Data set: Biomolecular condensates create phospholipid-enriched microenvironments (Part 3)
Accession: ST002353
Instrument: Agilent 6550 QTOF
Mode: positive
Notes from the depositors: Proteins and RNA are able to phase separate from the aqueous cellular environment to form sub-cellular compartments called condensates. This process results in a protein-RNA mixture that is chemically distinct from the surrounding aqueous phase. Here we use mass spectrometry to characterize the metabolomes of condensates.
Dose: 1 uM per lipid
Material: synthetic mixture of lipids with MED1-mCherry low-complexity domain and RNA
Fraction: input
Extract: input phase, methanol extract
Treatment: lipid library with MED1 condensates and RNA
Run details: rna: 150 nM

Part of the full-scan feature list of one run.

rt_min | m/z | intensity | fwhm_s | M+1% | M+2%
17.99 | 290.145 | 2.2e3 | 14 | - | -
17.99 | 382.992 | 2.2e3 | 31 | - | -
17.99 | 289.214 | 2.2e3 | 16 | - | -
17.99 | 275.198 | 1.9e3 | 11 | - | -
18.01 | 297.240 | 1.1e4 | 156 | - | -
18.01 | 783.026 | 7.7e3 | 88 | - | -
18.01 | 339.156 | 4.9e3 | 95 | - | -
18.01 | 568.930 | 2.4e3 | 24 | - | -
18.01 | 264.241 | 2.1e3 | 7 | - | -
18.01 | 194.119 | 1.9e3 | 4 | - | -
18.01 | 300.221 | 1.8e3 | 5 | - | -
18.02 | 292.960 | 6.4e3 | 53 | - | -
18.02 | 339.066 | 6.3e3 | 129 | - | -
18.02 | 256.999 | 5.3e3 | 69 | - | -
18.02 | 313.195 | 3.9e3 | 11 | - | -
18.02 | 430.190 | 3.0e3 | 74 | - | -
18.02 | 365.258 | 3.0e3 | 10 | - | -
18.02 | 355.286 | 2.7e3 | 9 | - | -
18.02 | 363.287 | 2.7e3 | 82 | - | -
18.02 | 546.998 | 2.6e3 | 32 | - | -
18.02 | 435.030 | 2.6e3 | 18 | - | -
18.02 | 232.064 | 2.4e3 | 68 | - | -
18.02 | 177.090 | 2.3e3 | 15 | - | -
18.04 | 308.991 | 4.7e3 | 56 | - | -
18.04 | 374.963 | 3.2e3 | 42 | - | -
18.04 | 385.233 | 3.2e3 | 9 | - | -
18.04 | 275.167 | 2.9e3 | 15 | - | -
18.04 | 599.004 | 2.2e3 | 23 | - | -
18.04 | 658.921 | 2.1e3 | 19 | - | -
18.04 | 456.966 | 2.1e3 | 10 | - | -
18.04 | 266.181 | 1.8e3 | 8 | - | -
18.06 | 284.994 | 2.9e4 | 64 | 10 | -
18.06 | 395.042 | 2.4e4 | 86 | - | -
18.06 | 449.000 | 1.5e4 | 50 | - | -
18.06 | 463.168 | 5.9e3 | 64 | - | -
18.06 | 408.942 | 2.4e3 | 30 | - | -
18.07 | 404.011 | 4.0e3 | 81 | - | -
18.07 | 198.985 | 3.8e3 | 82 | - | -
18.07 | 227.992 | 2.7e3 | 41 | - | -
18.07 | 182.079 | 2.7e3 | 10 | - | -
18.07 | 195.067 | 2.6e3 | 12 | - | -
18.07 | 620.938 | 2.5e3 | 40 | - | -
18.09 | 76.997 | 1.9e4 | 97 | - | -
18.09 | 128.954 | 1.5e4 | 75 | - | -
18.09 | 81.031 | 1.5e4 | 126 | - | -
18.09 | 761.044 | 9.5e3 | 91 | - | -
18.09 | 434.008 | 6.8e3 | 44 | - | -
18.09 | 597.011 | 6.8e3 | 41 | - | -
18.09 | 486.928 | 4.1e3 | 48 | - | -
18.09 | 590.988 | 2.3e3 | 33 | - | -
18.09 | 695.007 | 2.2e3 | 24 | - | -
18.09 | 115.087 | 1.7e3 | 9 | - | -
18.11 | 270.002 | 4.0e4 | 56 | - | -
18.11 | 360.047 | 1.5e4 | 119 | - | -
18.11 | 477.045 | 1.4e4 | 66 | - | -
18.11 | 341.020 | 6.6e3 | 56 | - | -
18.11 | 228.985 | 4.8e3 | 55 | - | -
18.11 | 583.009 | 4.1e3 | 60 | - | -
18.11 | 65.018 | 3.8e3 | 95 | - | -
18.11 | 349.234 | 3.7e3 | 69 | - | -
18.11 | 266.915 | 3.4e3 | 91 | - | -
18.11 | 464.996 | 3.3e3 | 46 | - | -
18.11 | 271.202 | 3.0e3 | 7 | - | -
18.11 | 560.049 | 2.8e3 | 54 | - | -
18.11 | 679.014 | 2.8e3 | 34 | - | -
18.11 | 141.113 | 2.0e3 | 8 | - | -
18.11 | 386.259 | 1.9e3 | 17 | - | -
18.12 | 241.004 | 4.0e4 | 64 | - | -
18.12 | 463.029 | 1.1e4 | 60 | - | -
18.12 | 531.003 | 1.0e4 | 43 | - | -
18.12 | 479.024 | 8.8e3 | 86 | - | -
18.12 | 233.078 | 7.9e3 | 133 | - | -
18.12 | 222.962 | 5.5e3 | 66 | - | -
18.12 | 443.001 | 3.2e3 | 71 | - | -
18.12 | 245.078 | 3.0e3 | 83 | - | -
18.12 | 551.082 | 2.0e3 | 19 | - | -
18.14 | 485.011 | 1.7e4 | 51 | - | -
18.14 | 144.985 | 8.4e3 | 71 | - | -
18.14 | 323.007 | 8.3e3 | 52 | - | -
18.14 | 711.408 | 4.4e3 | 117 | - | -
18.14 | 405.011 | 4.3e3 | 50 | - | -
18.14 | 382.887 | 4.0e3 | 84 | - | -
18.14 | 450.003 | 2.4e3 | 18 | - | -
18.14 | 327.079 | 2.1e3 | 12 | - | -
18.16 | 327.254 | 1.0e4 | 167 | - | -
18.16 | 457.042 | 7.1e3 | 91 | - | -
18.16 | 237.144 | 6.9e3 | 19 | - | -
18.16 | 356.153 | 5.3e3 | 90 | - | -
18.16 | 613.004 | 4.5e3 | 41 | - | -
18.16 | 202.991 | 4.2e3 | 77 | - | -
18.16 | 740.063 | 3.4e3 | 118 | - | -
18.16 | 451.168 | 3.3e3 | 66 | - | -
18.16 | 148.983 | 2.9e3 | 55 | - | -
18.16 | 665.011 | 2.8e3 | 21 | - | -
18.16 | 423.023 | 2.5e3 | 36 | - | -
18.16 | 235.203 | 2.2e3 | 21 | - | -
18.17 | 177.014 | 2.9e4 | 106 | - | -
18.17 | 515.008 | 2.1e4 | 43 | 15 | -
18.17 | 425.289 | 1.9e4 | 124 | - | -
18.17 | 271.003 | 9.7e3 | 50 | - | -
